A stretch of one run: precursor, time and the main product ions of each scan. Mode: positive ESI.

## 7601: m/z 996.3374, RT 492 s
[994.161,4.0]
[993.957,16.8]
[993.753,75.5]
[993.545,89.2]
[993.359,100.0]
[993.142,20.7]
[991.782,2.7]
[990.278,2.7]
[989.938,2.7]

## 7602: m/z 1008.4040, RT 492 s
[1001.525,9.7]
[996.945,9.7]
[996.754,19.4]
[996.546,14.6]
[996.364,9.7]
[993.531,9.7]
[993.354,14.6]
[992.495,9.7]
[990.862,4.8]
[990.690,4.8]
[990.075,4.8]
[989.160,4.8]
[988.753,4.8]
[988.567,9.7]
[987.004,4.8]
[986.633,4.8]
[984.352,4.8]
[983.061,4.8]
[982.457,4.8]
[982.193,4.8]
[980.740,4.8]
[973.386,9.7]
[829.308,9.7]
[811.316,24.3]
[746.123,4.8]
[668.413,4.8]
[667.276,9.7]
[649.234,36.0]
[613.233,4.8]
[505.209,9.7]
[487.181,67.5]
[325.124,100.0]
[287.151,9.7]
[184.076,14.6]
[163.062,4.8]
[86.102,4.8]

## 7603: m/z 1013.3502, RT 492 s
[1008.319,13.2]
[996.666,6.6]
[996.368,6.6]
[996.244,6.6]
[995.907,6.6]
[994.830,6.6]
[994.351,13.2]
[994.143,42.2]
[993.961,69.1]
[993.757,100.0]
[993.562,64.8]
[993.350,13.2]
[993.093,6.6]
[992.894,6.6]
[990.654,6.6]
[988.961,6.6]
[988.757,6.6]
[987.348,6.6]
[986.183,6.6]
[982.563,6.6]
[982.193,6.6]
[982.091,6.6]
[981.924,6.6]
[973.364,13.2]
[909.257,6.6]
[858.873,6.6]
[829.316,6.6]
[811.284,13.2]
[677.673,6.6]
[649.266,13.2]
[589.052,6.6]
[487.175,13.2]
[402.200,6.6]
[325.142,6.6]
[289.096,6.6]
[117.009,6.6]

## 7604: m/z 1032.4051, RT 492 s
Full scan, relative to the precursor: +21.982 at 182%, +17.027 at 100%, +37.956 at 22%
[1032.412,47.8]
[1014.389,29.7]
[1013.382,33.7]
[996.151,6.0]
[994.418,6.0]
[994.165,6.0]
[993.939,53.9]
[993.753,100.0]
[993.545,70.6]
[993.336,23.9]
[993.133,6.0]
[991.566,6.0]
[987.865,6.0]
[897.190,6.0]
[870.348,54.1]
[852.332,29.9]
[837.093,6.0]
[811.713,6.0]
[811.300,6.0]
[769.470,6.0]
[708.278,50.0]
[690.295,6.0]
[546.221,23.9]
[528.215,12.0]
[487.188,17.9]
[384.168,29.9]
[366.152,17.9]
[325.121,29.9]
[223.049,6.0]
[222.103,87.7]
[204.092,57.6]
[186.083,12.0]
[138.055,6.0]
[126.060,6.0]
[122.018,6.0]
[75.897,6.0]

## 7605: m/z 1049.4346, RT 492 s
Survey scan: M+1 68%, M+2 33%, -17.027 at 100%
[1032.959,7.7]
[1032.819,11.6]
[1032.562,7.7]
[1032.399,100.0]
[1014.375,30.2]
[1003.354,7.7]
[997.669,3.9]
[993.930,3.9]
[993.740,3.9]
[993.558,11.6]
[902.536,3.9]
[871.356,3.9]
[870.336,38.8]
[852.320,19.3]
[841.535,3.9]
[811.304,3.9]
[708.289,11.6]
[690.284,7.7]
[649.241,7.7]
[598.830,3.9]
[588.990,3.9]
[546.202,15.5]
[528.228,11.6]
[487.181,37.5]
[485.678,3.9]
[384.166,58.3]
[366.160,15.5]
[325.121,15.5]
[285.864,3.9]
[228.769,3.9]
[222.103,67.0]
[204.096,19.3]
[186.078,7.7]
[169.060,3.9]
[163.063,7.7]
[138.053,3.9]

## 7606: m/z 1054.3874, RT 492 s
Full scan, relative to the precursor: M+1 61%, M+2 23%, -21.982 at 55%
[1054.388,100.0]
[1049.370,1.1]
[1032.408,2.2]
[1014.371,0.6]
[1012.340,0.6]
[1011.540,0.6]
[1008.212,0.6]
[1006.535,0.6]
[1003.136,0.6]
[998.925,0.6]
[996.546,0.6]
[996.253,0.6]
[993.717,0.6]
[988.894,0.6]
[982.100,1.1]
[870.340,1.7]
[790.377,0.6]
[720.957,0.6]
[708.274,0.6]
[690.273,0.6]
[587.201,0.6]
[559.974,0.6]
[546.238,0.6]
[528.206,0.6]
[487.175,0.6]
[384.157,0.6]
[366.155,0.6]
[362.271,0.6]
[362.044,0.6]
[344.125,0.6]
[250.194,0.6]
[249.861,0.6]
[232.054,0.6]
[224.150,0.6]
[222.111,1.1]
[121.960,0.6]

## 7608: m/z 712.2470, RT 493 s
[685.385,66.7]
[664.773,66.7]
[664.570,33.3]
[659.382,33.3]
[659.183,66.7]
[658.981,66.7]
[655.123,33.3]
[649.864,33.3]
[638.557,66.7]
[638.358,33.3]
[619.328,33.3]
[609.202,33.3]
[570.304,33.3]
[565.986,33.3]
[551.687,33.3]
[396.208,33.3]
[308.113,33.3]
[260.878,33.3]
[258.116,33.3]
[240.101,66.7]
[217.086,33.3]
[216.108,33.3]
[191.185,33.3]
[187.076,33.3]
[161.053,33.3]
[130.023,33.3]
[129.107,66.7]
[106.055,100.0]
[102.062,33.3]
[101.079,33.3]
[86.102,100.0]
[84.049,100.0]
[71.067,33.3]
[70.067,66.7]
[60.045,100.0]
[56.054,33.3]

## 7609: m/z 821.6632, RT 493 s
[821.669,100.0]
[818.260,36.8]
[802.450,36.8]
[797.402,18.4]
[792.271,18.4]
[792.109,18.4]
[782.436,18.4]
[778.192,18.4]
[774.633,18.4]
[760.027,18.4]
[751.785,18.4]
[745.176,18.4]
[723.983,18.4]
[723.870,18.4]
[712.826,36.8]
[712.608,18.4]
[712.413,36.8]
[712.117,18.4]
[710.115,18.4]
[709.681,18.4]
[709.531,18.4]
[707.792,18.4]
[706.360,18.4]
[676.664,18.4]
[664.777,18.4]
[659.364,18.4]
[658.942,18.4]
[657.337,18.4]
[581.043,18.4]
[544.144,18.4]
[524.108,18.4]
[393.217,18.4]
[370.221,18.4]
[218.960,18.4]
[184.080,18.4]
[72.074,18.4]

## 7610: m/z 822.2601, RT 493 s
[822.261,100.0]
[819.942,19.2]
[819.776,9.6]
[819.471,9.6]
[819.085,9.6]
[818.871,9.6]
[818.670,9.6]
[817.284,9.6]
[804.474,9.6]
[803.457,19.2]
[774.289,9.6]
[774.179,9.6]
[773.921,9.6]
[754.743,9.6]
[712.421,9.6]
[710.617,8.2]
[710.434,8.2]
[710.250,8.2]
[709.988,8.2]
[709.677,8.2]
[709.539,8.2]
[709.101,8.2]
[707.440,8.2]
[706.719,8.2]
[706.570,8.2]
[706.387,9.6]
[669.307,9.6]
[652.805,9.6]
[638.347,9.6]
[544.233,9.6]
[315.134,9.6]
[259.183,9.6]
[184.080,9.6]
[129.105,9.6]
[72.085,9.6]
[70.066,9.6]

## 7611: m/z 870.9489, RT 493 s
[838.452,37.7]
[831.795,18.9]
[828.629,37.7]
[828.463,18.9]
[828.289,28.3]
[828.131,28.3]
[825.476,9.4]
[822.862,18.9]
[822.624,9.4]
[822.463,47.2]
[822.269,77.1]
[822.060,100.0]
[821.862,28.3]
[775.368,9.4]
[775.071,9.4]
[759.020,9.4]
[755.438,9.4]
[753.404,9.4]
[728.736,9.4]
[599.143,9.4]
[547.174,9.4]
[529.211,9.4]
[444.058,9.4]
[428.056,9.4]
[385.177,9.4]
[384.177,9.4]
[367.148,9.4]
[366.150,9.4]
[330.148,9.4]
[325.291,9.4]
[222.101,18.9]
[204.099,18.9]
[184.078,18.9]
[163.069,18.9]
[136.077,18.9]
[70.064,18.9]

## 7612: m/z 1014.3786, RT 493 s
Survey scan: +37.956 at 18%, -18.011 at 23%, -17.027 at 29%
[1014.371,100.0]
[995.353,5.0]
[995.149,10.0]
[994.958,5.0]
[994.555,5.0]
[994.347,5.0]
[870.812,5.0]
[852.320,7.5]
[838.285,5.0]
[831.799,5.0]
[828.798,5.0]
[828.625,7.5]
[828.455,5.0]
[828.289,5.0]
[828.115,5.0]
[822.265,7.5]
[822.044,5.0]
[821.786,2.5]
[819.012,2.5]
[694.218,2.5]
[690.269,5.0]
[575.241,2.5]
[528.225,5.0]
[501.580,2.5]
[491.194,2.5]
[487.194,2.5]
[399.740,5.0]
[384.168,5.0]
[366.147,12.5]
[335.978,2.5]
[325.126,10.0]
[324.169,2.5]
[204.092,20.7]
[168.069,5.0]
[163.071,5.0]
[147.862,5.0]

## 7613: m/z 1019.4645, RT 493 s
[1019.466,100.0]
[1014.563,8.3]
[1014.375,16.5]
[1010.941,8.3]
[1000.196,8.3]
[995.078,8.3]
[994.941,12.4]
[994.816,16.5]
[946.949,8.3]
[904.923,4.1]
[890.824,4.1]
[870.074,4.1]
[864.632,4.1]
[861.993,4.1]
[835.370,4.1]
[813.091,4.1]
[809.396,4.1]
[807.630,4.1]
[786.341,4.1]
[727.750,4.1]
[726.591,4.1]
[712.769,4.1]
[694.218,4.1]
[690.280,4.1]
[560.865,4.1]
[528.222,4.1]
[442.697,4.1]
[415.856,4.1]
[344.146,4.1]
[339.358,4.1]
[228.210,4.1]
[204.088,4.1]
[194.830,4.1]
[194.244,4.1]
[192.201,4.1]
[184.084,4.1]

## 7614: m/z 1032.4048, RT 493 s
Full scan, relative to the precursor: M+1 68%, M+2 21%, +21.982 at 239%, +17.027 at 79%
[1032.412,100.0]
[1029.227,6.1]
[1023.536,6.1]
[1019.489,9.1]
[1014.398,51.7]
[997.948,6.1]
[997.749,6.1]
[997.536,6.1]
[993.948,6.1]
[993.748,9.1]
[993.549,9.1]
[993.354,9.1]
[993.164,6.1]
[870.361,50.8]
[853.350,6.1]
[852.340,39.3]
[811.316,6.1]
[749.540,6.1]
[708.282,22.7]
[690.273,16.6]
[649.262,9.1]
[596.020,6.1]
[546.225,40.3]
[528.218,15.1]
[487.188,15.1]
[384.157,61.0]
[366.158,21.6]
[362.903,3.0]
[325.124,40.8]
[222.107,89.0]
[204.092,63.0]
[186.078,6.1]
[168.072,6.1]
[163.063,15.1]
[138.060,6.1]
[126.059,6.1]

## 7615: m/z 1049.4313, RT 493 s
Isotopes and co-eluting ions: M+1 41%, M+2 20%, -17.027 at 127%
[1032.403,100.0]
[1014.389,41.7]
[1010.119,2.3]
[1008.208,2.3]
[1007.391,2.3]
[1006.941,2.3]
[1006.731,2.3]
[1003.461,2.3]
[1002.744,2.3]
[993.354,4.7]
[951.166,2.3]
[870.348,49.0]
[852.320,22.3]
[811.324,4.7]
[708.293,17.8]
[690.306,7.0]
[649.259,9.4]
[613.455,2.3]
[546.218,24.6]
[528.212,9.4]
[494.930,2.3]
[487.191,13.5]
[461.337,2.3]
[451.161,2.3]
[431.076,2.3]
[384.174,21.7]
[366.160,7.0]
[325.126,33.8]
[308.086,4.7]
[274.093,2.3]
[272.820,4.7]
[222.107,43.7]
[204.092,22.3]
[186.089,4.7]
[163.074,4.7]
[147.124,4.7]

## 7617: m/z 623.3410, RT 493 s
[585.292,33.3]
[544.233,33.3]
[526.292,33.3]
[525.783,33.3]
[470.133,28.6]
[468.127,28.6]
[466.775,28.6]
[465.789,28.6]
[464.982,28.6]
[462.295,28.6]
[460.523,28.6]
[459.305,28.6]
[456.232,33.3]
[444.017,28.6]
[442.795,33.3]
[401.859,28.6]
[396.239,28.6]
[393.279,28.6]
[386.185,33.3]
[317.744,33.3]
[286.116,33.3]
[253.797,33.3]
[240.143,33.3]
[204.099,33.3]
[187.084,33.3]
[184.084,33.3]
[182.100,33.3]
[156.964,33.3]
[130.057,66.7]
[129.110,33.3]
[106.056,66.7]
[102.067,66.7]
[86.098,100.0]
[84.049,66.7]
[80.014,33.3]
[70.067,33.3]

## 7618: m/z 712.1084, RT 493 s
[655.753,20.0]
[652.374,20.0]
[648.357,20.0]
[646.369,20.0]
[642.330,20.0]
[641.935,20.0]
[638.358,40.0]
[623.349,20.0]
[618.919,20.0]
[608.398,20.0]
[603.268,20.0]
[590.004,20.0]
[585.252,20.0]
[555.652,20.0]
[511.092,20.0]
[452.389,20.0]
[412.756,20.0]
[412.193,20.0]
[367.172,20.0]
[352.046,20.0]
[274.112,20.0]
[240.110,20.0]
[235.104,20.0]
[217.088,40.0]
[187.076,40.0]
[167.106,20.0]
[130.058,40.0]
[129.105,60.0]
[113.044,20.0]
[106.051,100.0]
[102.055,40.0]
[101.072,40.0]
[86.097,60.0]
[84.084,20.0]
[70.066,60.0]
[60.047,60.0]

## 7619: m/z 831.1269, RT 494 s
[831.131,100.0]
[829.215,4.2]
[828.625,4.2]
[828.443,4.2]
[828.273,4.2]
[828.111,4.2]
[827.949,4.2]
[823.967,4.2]
[813.620,4.2]
[810.436,4.2]
[803.390,4.2]
[796.446,2.1]
[796.236,4.2]
[796.046,4.2]
[795.855,2.1]
[795.225,2.1]
[794.975,2.1]
[793.470,4.2]
[792.857,2.1]
[792.113,4.2]
[790.919,2.1]
[758.424,4.2]
[730.916,4.2]
[709.681,2.1]
[709.490,2.1]
[705.562,2.1]
[669.696,2.1]
[661.365,4.2]
[659.176,4.2]
[635.170,4.2]
[516.243,4.2]
[408.356,2.1]
[129.107,4.2]
[86.102,4.2]
[84.050,4.2]
[70.065,4.2]

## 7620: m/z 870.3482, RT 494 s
[866.298,14.1]
[865.959,14.1]
[865.798,14.1]
[865.637,14.1]
[852.324,59.6]
[838.293,21.2]
[838.130,14.1]
[837.960,21.2]
[837.793,14.1]
[831.953,14.1]
[831.791,100.0]
[831.617,92.6]
[831.455,79.8]
[831.305,21.2]
[831.143,21.2]
[830.965,28.3]
[830.803,14.1]
[829.224,14.1]
[828.969,14.1]
[828.633,21.2]
[828.467,21.2]
[828.297,21.2]
[828.135,28.3]
[827.969,14.1]
[760.666,14.1]
[708.282,14.1]
[546.221,14.1]
[528.215,21.2]
[384.157,35.4]
[366.158,14.1]
[325.116,14.1]
[222.103,50.8]
[204.093,48.1]
[195.842,7.1]
[84.085,14.1]
[70.066,14.1]

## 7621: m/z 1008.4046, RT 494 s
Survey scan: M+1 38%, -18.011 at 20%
[1005.341,8.4]
[1005.140,8.4]
[1001.544,8.4]
[991.353,8.4]
[988.554,8.4]
[973.356,16.9]
[838.126,8.4]
[828.115,12.6]
[827.969,8.4]
[811.292,35.5]
[809.456,4.2]
[801.396,4.2]
[789.157,4.2]
[789.019,4.2]
[775.290,4.2]
[771.277,4.2]
[736.020,4.2]
[667.283,8.4]
[649.234,53.6]
[546.205,4.2]
[527.357,8.4]
[526.553,4.2]
[505.835,4.2]
[505.175,4.2]
[494.808,4.2]
[487.181,79.7]
[384.163,8.4]
[325.124,100.0]
[324.119,4.2]
[289.091,4.2]
[287.135,4.2]
[222.114,4.2]
[219.025,4.2]
[217.824,4.2]
[217.121,4.2]
[163.062,8.4]

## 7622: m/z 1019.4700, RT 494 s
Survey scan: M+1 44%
[1019.458,100.0]
[1008.739,10.9]
[1008.190,10.9]
[995.056,16.3]
[994.821,10.9]
[905.071,5.4]
[893.339,5.4]
[877.195,5.4]
[872.618,5.4]
[870.581,5.4]
[869.867,5.4]
[859.882,5.4]
[854.776,5.4]
[844.636,5.4]
[838.139,5.4]
[830.029,5.4]
[823.802,5.4]
[811.276,5.4]
[752.942,5.4]
[691.433,5.4]
[589.120,5.4]
[553.696,5.4]
[550.223,5.4]
[539.855,5.4]
[531.314,5.4]
[458.324,5.4]
[383.744,5.4]
[377.029,5.4]
[358.201,5.4]
[334.190,5.4]
[236.051,5.4]
[235.768,5.4]
[208.923,5.4]
[204.093,5.4]
[184.084,10.9]
[181.985,5.4]

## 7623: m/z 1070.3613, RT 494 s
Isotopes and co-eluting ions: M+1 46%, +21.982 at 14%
[1070.357,100.0]
[1019.476,22.7]
[982.294,7.6]
[974.952,7.6]
[972.821,7.6]
[964.881,7.6]
[957.931,7.6]
[952.280,7.6]
[951.509,7.6]
[937.424,7.6]
[931.976,7.6]
[909.219,7.6]
[867.287,15.1]
[862.377,7.6]
[860.727,7.6]
[843.187,7.6]
[838.488,7.6]
[837.455,7.6]
[797.684,7.6]
[792.311,7.6]
[788.242,7.6]
[629.360,7.6]
[610.483,7.6]
[585.303,7.6]
[584.810,7.6]
[485.229,7.6]
[482.268,7.6]
[446.368,15.1]
[395.752,7.6]
[312.214,7.6]
[257.848,7.6]
[242.181,7.6]
[186.212,7.6]
[184.080,7.6]
[175.130,7.6]
[163.874,7.6]

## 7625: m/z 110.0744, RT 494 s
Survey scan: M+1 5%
[110.072,11.0]
[93.047,78.3]
[87.072,3.1]
[86.903,3.1]
[85.987,3.1]
[84.983,3.1]
[83.062,65.0]
[82.055,24.8]
[81.048,31.6]
[80.049,3.1]
[79.873,3.1]
[79.075,3.1]
[78.920,3.1]
[76.004,3.1]
[74.066,3.1]
[73.014,3.1]
[72.104,3.1]
[69.986,3.1]
[69.046,3.7]
[67.908,3.1]
[67.047,11.0]
[66.037,26.8]
[65.901,3.1]
[65.040,7.3]
[62.904,3.1]
[61.926,3.1]
[60.917,3.1]
[58.040,3.1]
[56.050,100.0]
[54.036,14.7]
[50.976,3.1]
[45.033,3.1]
[43.041,3.7]
[42.060,3.1]
[41.946,3.1]
[41.044,3.1]

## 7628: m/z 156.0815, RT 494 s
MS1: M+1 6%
[110.074,100.0]
[95.062,9.2]
[93.047,44.0]
[84.084,3.1]
[83.062,71.9]
[82.053,23.1]
[81.047,9.3]
[68.050,4.6]
[66.034,3.2]
[56.051,12.3]

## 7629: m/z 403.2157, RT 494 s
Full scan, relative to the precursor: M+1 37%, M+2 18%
[403.218,21.1]
[359.231,4.6]
[357.234,6.8]
[349.173,9.1]
[332.143,33.2]
[325.243,4.6]
[313.231,4.6]
[305.028,17.6]
[298.165,4.6]
[290.160,4.6]
[288.165,6.8]
[286.155,6.8]
[280.127,6.8]
[262.146,4.6]
[258.193,69.6]
[256.905,4.6]
[248.109,4.6]
[244.171,4.6]
[242.164,4.6]
[238.888,4.6]
[228.153,4.6]
[187.118,6.8]
[156.156,4.6]
[130.089,4.6]
[129.020,4.6]
[110.075,100.0]
[95.061,6.8]
[93.047,14.3]
[85.079,4.6]
[83.062,41.0]
[82.055,16.9]
[81.050,4.6]
[72.080,6.8]
[68.052,4.6]
[56.052,6.8]
[54.036,4.6]

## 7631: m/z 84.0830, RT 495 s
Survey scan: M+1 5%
[84.082,28.9]
[69.062,6.1]
[68.052,7.6]
[67.059,4.6]
[56.050,100.0]
[55.057,11.7]
[54.038,3.1]
[43.019,8.5]
[42.036,25.4]
[41.039,4.6]

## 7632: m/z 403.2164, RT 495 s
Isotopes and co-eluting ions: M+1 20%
[403.215,23.5]
[385.202,9.8]
[359.229,9.8]
[357.218,16.3]
[349.183,13.0]
[339.213,6.5]
[332.135,47.7]
[305.040,13.0]
[298.170,6.5]
[288.153,9.8]
[287.016,6.5]
[286.157,9.8]
[262.149,6.5]
[258.191,100.0]
[252.125,6.5]
[234.120,3.3]
[231.177,3.3]
[230.291,3.3]
[229.160,6.5]
[187.113,37.0]
[181.136,6.5]
[171.954,3.3]
[167.887,3.3]
[167.099,3.3]
[165.053,3.3]
[159.118,6.5]
[158.927,3.3]
[158.035,6.5]
[157.109,3.3]
[156.152,6.5]
[155.961,3.3]
[147.119,6.5]
[129.020,6.5]
[72.086,6.5]
[64.072,3.3]
[54.957,3.3]

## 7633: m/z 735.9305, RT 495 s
[725.413,16.1]
[724.903,35.6]
[686.420,16.1]
[659.418,10.7]
[658.570,10.7]
[638.134,10.7]
[620.374,10.7]
[619.010,10.7]
[610.376,21.5]
[610.133,26.8]
[564.606,10.7]
[564.356,16.1]
[564.102,16.1]
[536.295,10.7]
[452.267,10.7]
[437.288,10.7]
[436.251,10.7]
[381.230,21.5]
[354.183,10.7]
[337.200,10.7]
[330.184,21.5]
[258.186,10.7]
[241.150,10.7]
[218.094,10.7]
[217.088,32.6]
[197.132,10.7]
[189.129,10.7]
[185.099,26.8]
[169.140,21.5]
[157.100,10.7]
[129.102,10.7]
[106.055,10.7]
[101.075,10.7]
[86.099,54.8]
[74.061,10.7]
[70.065,100.0]

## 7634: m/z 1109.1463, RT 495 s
[1109.131,100.0]
[1107.311,5.3]
[1105.969,5.3]
[1035.264,5.3]
[889.475,5.3]
[885.443,2.7]
[880.453,2.7]
[870.083,2.7]
[831.439,2.7]
[813.825,5.3]
[813.496,8.0]
[813.167,13.4]
[808.769,5.3]
[751.785,5.3]
[702.340,5.3]
[686.431,2.7]
[665.644,2.7]
[663.083,2.7]
[656.729,8.0]
[610.126,5.3]
[564.102,5.3]
[555.802,5.3]
[446.166,5.3]
[420.207,2.7]
[407.150,2.7]
[400.722,2.7]
[399.799,2.7]
[397.414,2.7]
[382.045,2.7]
[380.826,2.7]
[272.755,5.3]
[261.810,5.3]
[192.829,5.3]
[178.996,5.3]
[157.105,5.3]
[147.118,5.3]

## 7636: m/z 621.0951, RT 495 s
[619.349,5.0]
[586.282,5.0]
[585.269,20.5]
[442.248,5.6]
[355.173,4.0]
[313.196,4.0]
[258.116,5.0]
[244.138,7.9]
[240.143,7.4]
[235.102,4.0]
[226.124,11.5]
[217.092,23.2]
[215.157,4.0]
[213.090,4.0]
[211.160,5.0]
[209.098,5.0]
[199.082,4.0]
[195.124,5.0]
[187.082,10.5]
[183.156,9.3]
[141.107,5.0]
[130.054,12.4]
[129.107,49.5]
[106.052,100.0]
[104.053,13.0]
[103.059,5.0]
[102.057,56.2]
[101.072,16.0]
[88.040,18.8]
[87.057,4.0]
[86.096,38.4]
[84.046,61.4]
[70.066,26.2]
[60.046,54.7]
[56.051,6.6]
[44.051,10.3]

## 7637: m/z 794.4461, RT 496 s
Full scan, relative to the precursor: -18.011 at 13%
[794.437,100.0]
[774.183,5.9]
[773.929,5.9]
[773.691,5.9]
[772.390,5.9]
[769.857,5.9]
[748.606,5.9]
[745.671,5.9]
[731.745,5.9]
[714.865,5.9]
[703.428,5.9]
[672.809,5.9]
[657.366,5.9]
[656.167,5.9]
[655.976,9.0]
[655.775,5.9]
[655.577,5.9]
[652.769,5.9]
[647.348,5.9]
[635.549,9.0]
[635.351,9.0]
[586.282,5.9]
[585.289,5.9]
[456.806,5.9]
[436.189,5.9]
[351.917,3.1]
[346.690,5.9]
[342.298,3.1]
[309.173,5.9]
[247.138,5.9]
[184.076,5.9]
[129.102,9.0]
[106.056,5.9]
[102.060,5.9]
[84.053,5.9]
[60.044,9.0]

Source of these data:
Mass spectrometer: ABI Sciex 6600 TripleTOF
Preparation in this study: Cells extracted with acetonitrile:methanol:water 2:2:1 with labeled internal standards, homogenized, sonicated, dried, reconstituted in 50% acetonitrile; HILIC (BEH Amide) UPLC with TripleTOF 6600 IDA, positive mode.
Study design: Untargeted metabolomics of MCF-7 breast cancer cells comparing control cells with YEATS4 knockdown cells. The study tests how this histone crotonylation reader affects fatty acid metabolism. Pooled QC samples were also run.
Sample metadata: run type: pooled QC; sample source: MCF-7 cell; chromatography: Reversed phase; ACQUITY UPLC BEH Amide (100 x 2.1mm,1.7um); material: Breast cancer cells
Title: Untargeted metabolomic profile in control and YEATS4 knockdown MCF-7 cells
Accession: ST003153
